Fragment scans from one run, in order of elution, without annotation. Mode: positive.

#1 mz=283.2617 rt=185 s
93.069,11|96.952,19|102.971,23|114.962,100|131.098,9|135.114,11|149.126,10|162.991,20|163.023,24|171.024,46|223.051,10|227.086,39|247.245,11|265.163,15|265.176,15|265.218,11|266.154,15|283.259,59

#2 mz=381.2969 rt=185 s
196.136,2|200.973,2|216.958,2|236.133,1|260.962,7|280.126,2|280.165,1|296.165,1|297.208,2|323.223,26|339.171,2|363.326,1|381.300,100

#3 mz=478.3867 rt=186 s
88.112,64|88.124,14|102.130,5|121.119,7|184.950,22|270.324,3|329.237,14|355.078,3|371.099,6|373.234,12|418.210,13|442.215,10|443.340,10|478.385,100

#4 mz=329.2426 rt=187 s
80.984,2|98.984,41|174.991,19|176.988,10|250.996,4|251.004,3|252.998,16|270.137,1|270.148,1|329.242,100

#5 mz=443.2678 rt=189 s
309.210,31|323.224,100|383.246,19|383.280,6|443.267,32

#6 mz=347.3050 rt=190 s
57.074,5|84.085,4|98.987,24|109.108,6|175.993,4|234.191,4|246.150,4|253.257,17|254.259,11|255.261,27|305.187,7|327.290,10|327.342,7|329.300,100|329.338,10|330.005,21|330.020,7

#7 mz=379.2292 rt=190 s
71.096,6|85.096,9|140.040,6|152.104,3|171.077,7|236.131,23|236.165,8|239.140,4|278.175,17|294.131,4|296.195,26|320.126,9|334.177,18|337.230,14|338.198,100|338.213,65|379.226,44

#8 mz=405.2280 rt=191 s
67.055,3|95.087,3|143.084,3|145.101,3|195.124,6|196.130,2|253.253,8|322.152,3|323.224,67|323.254,3|327.295,7|345.201,6|345.227,3|345.300,5|345.314,8|364.251,11|405.227,100

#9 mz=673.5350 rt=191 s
329.242,100|367.285,20|389.256,4|613.499,18|673.531,74

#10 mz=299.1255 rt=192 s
96.950,12|130.938,78|130.953,21|153.013,11|187.003,100|243.067,55|264.256,21|281.249,24|299.130,49

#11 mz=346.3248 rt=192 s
57.074,3|98.985,7|174.994,5|252.997,4|253.253,4|254.255,8|272.267,8|328.290,100|329.010,14|329.086,4

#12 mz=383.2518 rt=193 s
309.209,5|323.226,100|341.238,4|383.254,77

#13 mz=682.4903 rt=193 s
184.092,1|324.186,14|327.290,6|338.199,11|398.217,2|430.230,1|430.248,4|430.270,1|608.436,2|608.464,1|664.455,1|664.482,12|664.506,2|682.489,100

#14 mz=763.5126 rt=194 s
309.213,20|383.249,12|401.255,9|419.226,5|575.498,2|616.423,2|635.498,16|653.475,4|653.500,8|653.525,2|690.421,1|690.447,3|690.470,2|703.427,1|727.540,25|733.479,1|761.095,2|763.514,100

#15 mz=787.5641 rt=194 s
309.208,16|383.245,6|401.262,4|443.267,68|503.204,4|635.470,3|635.502,5|653.500,5|695.506,2|727.539,28|787.558,100

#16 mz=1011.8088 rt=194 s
309.213,6|401.259,4|667.516,100|727.544,15|1011.810,97

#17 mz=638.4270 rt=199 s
59.065,15|165.026,12|241.070,7|298.133,9|353.180,21|354.185,25|354.200,12|525.204,12|526.204,9|573.545,9|575.397,6|576.228,9|581.260,9|581.287,12|582.241,12|582.281,100|602.418,9|636.319,25

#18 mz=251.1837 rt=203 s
59.053,5|65.043,7|67.056,3|93.033,9|98.981,8|121.031,6|121.045,4|131.004,6|149.023,100|149.049,9|167.129,3|177.055,7|209.135,7|251.186,60

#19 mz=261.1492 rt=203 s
71.968,10|88.113,8|98.975,100|99.017,46|99.986,30|139.999,39|140.019,11|141.006,16|141.034,43|141.045,29|159.032,40|159.997,25|160.032,34|200.059,8|200.973,25|201.020,30|201.064,43|244.157,19

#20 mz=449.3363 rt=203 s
59.063,48|151.152,5|366.203,11|366.232,14|449.343,100

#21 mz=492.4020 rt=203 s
100.109,7|102.129,100|149.019,14|251.048,22|307.098,4|307.108,7|325.206,10|363.169,57|363.189,9|363.209,11|372.250,11|411.112,9|419.238,42|419.259,13|475.300,55|475.324,19|492.406,71

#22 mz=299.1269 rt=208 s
55.056,5|57.073,7|96.960,6|130.939,73|153.014,14|180.979,8|187.001,100|238.930,5|243.060,55|281.247,5

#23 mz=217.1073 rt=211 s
54.987,13|58.070,6|98.974,100|111.042,26|113.062,5|114.919,10|133.085,25|142.089,12|155.069,76|157.022,77|158.099,6|159.042,6|173.083,26|173.102,5|173.129,13|200.087,7|217.104,98

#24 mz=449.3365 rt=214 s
59.063,48|153.124,2|279.232,9|297.235,2|306.198,2|366.213,4|431.091,3|431.360,2|431.386,2|432.342,2|449.339,100

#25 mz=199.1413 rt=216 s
57.938,9|74.099,7|98.962,32|98.977,17|113.985,6|115.049,5|116.948,15|116.961,6|138.964,6|142.083,4|157.096,42|157.136,11|157.975,62|158.011,10|180.983,5|181.070,5|181.102,14|199.143,100

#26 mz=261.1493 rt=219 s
98.976,100|99.979,23|140.001,21|140.962,9|141.003,20|141.042,15|145.093,9|158.995,13|159.032,23|159.964,6|159.997,15|160.035,19|200.021,9|200.059,15|201.028,7|201.108,7|244.114,7|244.163,7

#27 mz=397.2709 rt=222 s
88.111,1|155.032,9|173.041,2|173.064,2|216.951,5|256.963,1|285.153,4|293.024,1|323.218,9|323.241,2|337.237,6|379.309,7|379.348,7|380.311,5|397.271,100

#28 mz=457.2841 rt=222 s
323.225,81|337.225,5|337.249,4|397.270,17|397.289,7|397.317,6|457.283,100

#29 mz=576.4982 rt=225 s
279.231,35|447.347,4|523.456,8|541.461,14|558.454,4|559.473,100|576.494,78

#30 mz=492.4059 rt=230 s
60.084,4|100.114,3|102.128,100|149.024,4|251.044,7|307.108,12|363.172,35|391.283,4|419.231,11|475.293,35|492.402,63

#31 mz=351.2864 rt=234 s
119.091,2|127.089,2|166.087,2|167.095,1|196.144,3|197.119,2|197.135,2|205.011,1|224.131,2|225.160,1|228.961,1|252.932,1|264.170,4|268.179,1|309.156,4|309.200,1|333.312,1|351.286,100

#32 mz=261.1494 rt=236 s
98.975,100|99.014,11|99.981,23|139.003,9|140.000,22|140.020,6|140.968,6|140.999,23|141.033,11|141.043,22|159.004,6|159.032,8|159.043,22|160.005,10|160.033,22|200.059,7|201.064,22|201.104,13

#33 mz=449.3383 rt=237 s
59.063,42|370.964,1|449.339,100

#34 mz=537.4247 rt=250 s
59.063,11|59.069,4|147.058,6|222.081,5|281.047,16|281.081,6|282.049,23|327.967,6|341.009,5|375.287,11|416.044,35|417.282,10|433.297,8|477.327,26|477.392,11|504.097,5|504.115,15|537.423,100

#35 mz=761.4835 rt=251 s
163.114,2|179.108,3|184.072,11|219.175,68|506.110,2|688.382,6|701.181,3|701.241,6|701.275,3|701.314,2|701.386,5|701.409,4|701.449,2|743.532,11|744.449,8|744.470,2|761.486,100

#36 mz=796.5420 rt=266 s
184.072,4|613.477,10|737.472,14|778.538,8|794.027,1|796.540,100

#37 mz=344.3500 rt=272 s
98.985,4|153.069,1|174.991,3|215.026,2|233.037,1|251.000,5|251.045,3|327.004,11|327.077,26|327.219,1|344.350,100

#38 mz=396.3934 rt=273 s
59.063,87|89.059,3|97.106,12|101.054,3|101.066,5|156.142,4|187.091,7|303.306,4|321.315,23|321.335,23|338.342,100|379.231,3|379.255,10|379.343,3|396.398,61

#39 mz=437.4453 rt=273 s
55.059,4|83.085,17|83.098,4|88.115,13|100.113,100|149.026,22|150.026,10|375.277,8|376.296,35|377.295,94|392.277,20|392.289,31|419.388,12|420.173,9

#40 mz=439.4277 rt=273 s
60.047,6|102.090,81|102.130,15|137.123,3|210.189,4|338.343,89|376.291,74|379.299,15|439.423,100

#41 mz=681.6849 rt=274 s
344.348,100|509.165,3|621.305,6|681.689,27

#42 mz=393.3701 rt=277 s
71.087,5|109.102,8|113.133,3|149.023,100|150.026,95|151.028,57|167.033,12|168.036,12|169.038,9|280.163,7|281.165,10|376.258,3

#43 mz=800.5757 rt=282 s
184.073,19|782.565,100|800.574,75

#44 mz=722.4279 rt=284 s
102.128,19|509.187,5|565.247,4|621.309,65|722.426,100

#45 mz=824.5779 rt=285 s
184.072,19|704.301,6|764.357,3|806.563,100|824.575,82

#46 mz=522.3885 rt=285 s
84.082,3|350.372,25|350.390,17|368.392,21|448.371,5|504.376,28|505.449,5|522.394,100

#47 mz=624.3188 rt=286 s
223.050,1|224.054,2|225.059,1|272.208,1|280.117,1|281.119,2|336.182,2|337.182,1|435.158,2|454.120,1|455.125,2|456.129,2|510.189,2|511.189,9|512.195,12|567.253,4|568.255,11|624.317,100

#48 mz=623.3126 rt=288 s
223.052,3|224.057,2|272.209,1|279.111,2|280.117,2|281.124,1|335.175,1|336.178,2|337.182,1|435.163,1|454.126,3|455.131,4|509.181,2|510.188,8|511.192,15|566.258,3|567.254,14|623.316,100

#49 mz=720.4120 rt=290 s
83.088,1|100.113,8|184.073,19|185.073,4|465.340,5|466.342,3|466.363,2|621.311,6|702.549,1|702.573,3|703.462,1|718.111,1|720.412,100

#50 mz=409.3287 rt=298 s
71.086,8|149.023,44|150.026,22|151.077,14|163.076,8|165.091,12|167.033,10|177.092,11|191.103,8|265.179,7|279.199,9|280.165,8|321.250,7|355.303,6|373.312,7|391.314,6|392.283,22|409.332,100

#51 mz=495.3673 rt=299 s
125.057,6|125.075,5|153.053,18|157.054,5|193.127,5|307.221,4|363.330,5|374.932,9|389.349,5|391.354,21|413.266,69|419.348,58|419.374,9|435.027,4|435.310,4|435.347,10|453.354,5|495.366,100

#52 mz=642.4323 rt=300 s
105.069,11|385.285,6|505.341,4|601.430,3|601.459,4|625.411,100|642.442,65

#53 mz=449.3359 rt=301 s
59.064,100|125.061,4|147.116,3|350.358,5|366.170,11|366.210,5|389.086,6|389.329,6|389.343,18|407.242,5|407.370,5|416.357,10|431.091,5|431.403,16

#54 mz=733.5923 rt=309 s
184.073,49|673.397,7|675.541,100|703.492,3

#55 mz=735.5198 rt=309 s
184.073,9|184.080,6|444.204,8|514.454,17|552.481,7|638.445,24|675.965,8|676.468,21|677.535,4|677.562,7|697.500,15|697.529,28|698.526,4|705.480,3|705.501,18|705.544,4|714.454,5|735.521,100

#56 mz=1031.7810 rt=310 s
694.494,1|694.520,3|695.033,1|697.533,8|698.524,2|786.020,1|837.479,5|856.566,2|856.611,4|970.964,1|1031.779,100

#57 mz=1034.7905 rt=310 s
514.441,6|514.487,6|638.423,4|638.445,8|697.520,100|698.522,15|1034.777,32

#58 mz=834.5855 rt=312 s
184.075,3|236.236,5|264.271,2|474.466,2|492.481,15|510.483,4|639.452,2|649.494,2|651.498,2|651.530,3|723.541,4|724.534,2|774.536,2|775.496,3|775.535,5|776.497,3|816.586,22|834.587,100

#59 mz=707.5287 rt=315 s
494.492,10|500.480,5|518.490,7|524.500,61|648.492,100

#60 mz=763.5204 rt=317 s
184.075,9|219.174,4|220.180,6|500.496,3|540.474,13|541.461,4|650.430,5|664.465,15|665.466,5|665.490,4|667.492,5|690.408,6|721.042,6|723.530,35|724.547,25|732.526,16|733.529,7|763.518,100

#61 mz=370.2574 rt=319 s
59.066,1|86.095,1|118.920,2|118.931,1|135.920,3|162.946,30|162.970,2|222.022,7|262.252,15|335.289,1|352.247,8|353.144,3|353.348,7|361.250,29|370.254,100

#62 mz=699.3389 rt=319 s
146.986,10|184.075,19|494.496,18|516.472,100|516.485,25|516.512,18|640.459,89|640.485,65|640.505,10

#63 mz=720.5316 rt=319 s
184.074,2|262.252,1|280.259,2|346.010,1|461.788,1|461.815,1|500.483,11|501.483,1|501.493,1|518.489,11|654.416,1|680.422,2|680.458,1|690.997,6|691.476,1|691.501,1|718.230,1|720.533,100

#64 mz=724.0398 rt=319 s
540.476,52|541.475,67|664.465,77|665.463,100|724.039,10

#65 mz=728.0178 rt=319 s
184.071,7|352.011,1|360.981,3|500.483,3|500.528,3|518.501,9|695.385,4|698.485,10|698.515,2|725.719,2|728.021,100

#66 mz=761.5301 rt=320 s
184.073,22|219.172,88|444.216,27|500.480,14|503.282,14|540.464,34|540.487,15|632.333,35|664.467,51|680.437,19|688.399,37|701.994,25|703.571,46|723.548,100|724.548,19|731.526,67|732.028,15|744.466,18

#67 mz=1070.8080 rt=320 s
105.091,1|518.491,3|720.542,9|721.023,1|723.563,5|724.547,2|863.475,2|1070.803,100

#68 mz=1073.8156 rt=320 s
540.466,15|664.467,18|665.482,4|723.542,100|724.542,7|724.571,6|1073.808,30

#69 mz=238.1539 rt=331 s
84.083,27|95.024,4|109.080,6|112.048,8|112.063,6|117.092,3|120.095,4|137.038,31|154.056,10|154.098,18|165.083,13|195.071,3|196.110,11|196.148,50|221.131,12|221.147,26|221.156,7|238.157,100

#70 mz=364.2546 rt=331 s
118.914,6|118.925,4|162.942,10|162.951,3|181.063,9|199.978,5|250.260,8|277.157,9|281.157,11|355.248,44|364.254,100

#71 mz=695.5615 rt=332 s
482.479,1|482.494,3|482.517,1|506.471,1|506.492,1|512.468,1|512.501,10|580.542,14|636.485,16|636.515,3|636.550,2|695.565,100

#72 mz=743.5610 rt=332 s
184.073,4|184.088,1|185.074,1|538.517,1|558.724,1|560.499,10|683.468,1|684.488,15|711.544,2|743.557,100

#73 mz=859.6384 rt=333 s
283.011,6|283.024,8|413.265,100|469.304,5|469.332,17|469.366,7|502.315,4|577.509,8|594.457,4|711.541,9|777.506,9|777.534,16|799.502,20|799.556,5|801.526,6|826.545,11|830.021,12|859.626,61

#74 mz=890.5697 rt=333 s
184.077,4|574.267,9|613.528,100|613.569,13|630.592,5|802.534,10|860.500,8|873.554,13|890.579,26

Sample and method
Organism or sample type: Homo sapiens
Material: plasma
Project: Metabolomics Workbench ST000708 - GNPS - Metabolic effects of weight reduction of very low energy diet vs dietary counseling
